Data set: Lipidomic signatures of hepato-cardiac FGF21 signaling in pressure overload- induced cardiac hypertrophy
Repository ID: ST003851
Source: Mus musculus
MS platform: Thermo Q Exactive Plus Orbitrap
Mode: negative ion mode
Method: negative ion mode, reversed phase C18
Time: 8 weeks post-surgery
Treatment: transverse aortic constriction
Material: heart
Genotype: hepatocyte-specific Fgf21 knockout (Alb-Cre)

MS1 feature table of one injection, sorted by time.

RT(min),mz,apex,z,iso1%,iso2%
1.23,444.3335,1.2e5,-,-,-
1.23,939.6670,1.2e5,-,-,-
1.23,188.0918,7.8e4,-,-,-
1.23,368.9997,6.2e4,-,-,-
1.23,469.0299,6.0e4,-,-,-
1.25,762.6009,1.2e5,1,58,-
1.25,279.1715,7.6e4,-,-,-
1.25,497.0245,6.7e4,-,-,-
1.26,161.8928,3.7e5,-,-,-
1.27,471.3478,1.9e5,-,-,-
1.27,1061.6804,1.2e5,-,-,-
1.27,218.8772,1.1e5,-,-,-
1.27,299.2594,6.5e4,-,-,-
1.27,488.3599,6.4e4,-,-,-
1.27,680.3248,6.1e4,-,-,-
1.29,506.3254,1.9e5,1,20,-
1.29,592.3626,1.7e5,-,-,-
1.30,184.8887,3.9e5,-,-,-
1.30,470.3489,2.2e5,-,-,-
1.30,433.0118,7.0e4,-,-,-
1.31,469.3326,1.8e5,-,-,-
1.31,345.2441,7.3e4,-,-,-
1.31,176.8581,6.5e4,-,-,-
1.34,390.2691,2.2e5,-,-,-
1.34,584.3577,1.8e5,1,30,-
1.34,381.1964,8.6e4,-,-,-
1.34,244.9037,7.7e4,-,-,-
1.37,450.3595,6.6e4,-,-,-
1.37,593.3660,6.2e4,-,-,-
1.40,198.8636,2.7e5,-,-,-
1.40,171.8842,1.6e5,-,-,-
1.41,248.8257,3.6e5,-,-,-
1.41,217.8776,2.6e5,-,-,-
1.41,180.8585,2.1e5,-,-,-
1.41,174.8599,1.3e5,-,-,-
1.41,210.8479,8.8e4,-,-,-
1.41,302.8653,8.0e4,-,-,-
1.42,218.8773,1.2e5,-,-,-
1.44,494.3258,6.9e4,-,-,-
1.45,177.8589,1.5e5,-,-,-
1.45,182.8606,9.2e4,-,-,-
1.45,192.8554,7.3e4,-,-,-
1.49,195.8543,8.0e4,-,-,-
1.49,176.8583,7.4e4,-,-,-
1.51,178.8578,1.6e5,-,-,-
1.51,466.2942,1.2e5,-,-,-
1.51,236.8415,7.3e4,-,-,-
1.52,242.8234,3.8e5,-,-,-
1.52,218.8773,1.3e5,-,-,-
1.52,341.8844,7.4e4,-,-,-
1.53,204.8781,8.0e4,-,-,-
1.53,228.8534,6.9e4,-,-,-
1.54,184.8888,3.9e5,-,-,-
1.56,176.8582,7.1e4,-,-,-
1.57,334.8556,3.4e5,-,-,-
1.58,198.9035,3.1e5,-,-,-
1.60,245.8242,3.7e5,-,-,-
1.60,330.8576,2.9e5,-,-,-
1.60,161.9124,1.2e5,-,-,-
1.61,161.8844,4.2e5,-,-,-
1.61,333.8567,3.1e5,-,-,-
1.61,335.8567,2.2e5,-,-,-
1.61,332.8560,1.8e5,-,-,-
1.61,218.8772,1.3e5,-,-,-
1.61,349.8171,8.5e4,-,-,-
1.61,301.8664,7.5e4,-,-,-
1.62,159.8837,2.8e5,-,-,-
1.62,207.8778,1.2e5,-,-,-
1.62,219.8748,1.0e5,-,-,-
1.64,197.8514,7.6e4,-,-,-
1.65,210.8479,8.1e4,-,-,-
1.66,652.3837,1.1e5,1,37,-
1.70,682.3400,3.4e5,1,33,-
1.70,859.5885,2.6e5,1,71,26
1.70,717.2913,2.5e5,1,52,-
1.70,716.2933,2.4e5,-,-,-
1.70,585.3524,1.9e5,1,39,-
1.70,558.3336,1.7e5,1,36,54
1.70,508.3304,1.6e5,1,41,-
1.70,636.3503,1.1e5,-,-,-
1.71,283.2644,1.8e5,1,19,-
1.71,671.2861,8.6e4,-,-,-
1.71,839.6192,7.7e4,1,63,-
1.71,262.9949,7.0e4,-,-,-
1.71,472.3647,6.8e4,-,-,-
1.71,401.0058,6.4e4,-,-,-
1.71,551.0334,6.1e4,-,-,-
1.72,762.6007,8.4e4,1,54,-
1.76,594.3783,3.4e5,1,34,-
1.76,218.8772,1.2e5,-,-,-
1.76,245.0041,6.2e4,-,-,-
1.77,564.3313,1.4e5,1,38,-
1.78,176.8581,6.5e4,-,-,-
1.79,244.9037,6.8e4,-,-,-
1.80,427.1586,1.9e5,-,-,-
1.80,327.2335,1.8e5,-,-,-
1.80,443.1537,1.2e5,-,-,-
1.80,178.8577,1.2e5,-,-,-
1.82,505.1135,7.0e4,-,-,-
1.84,249.8259,6.1e4,-,-,-
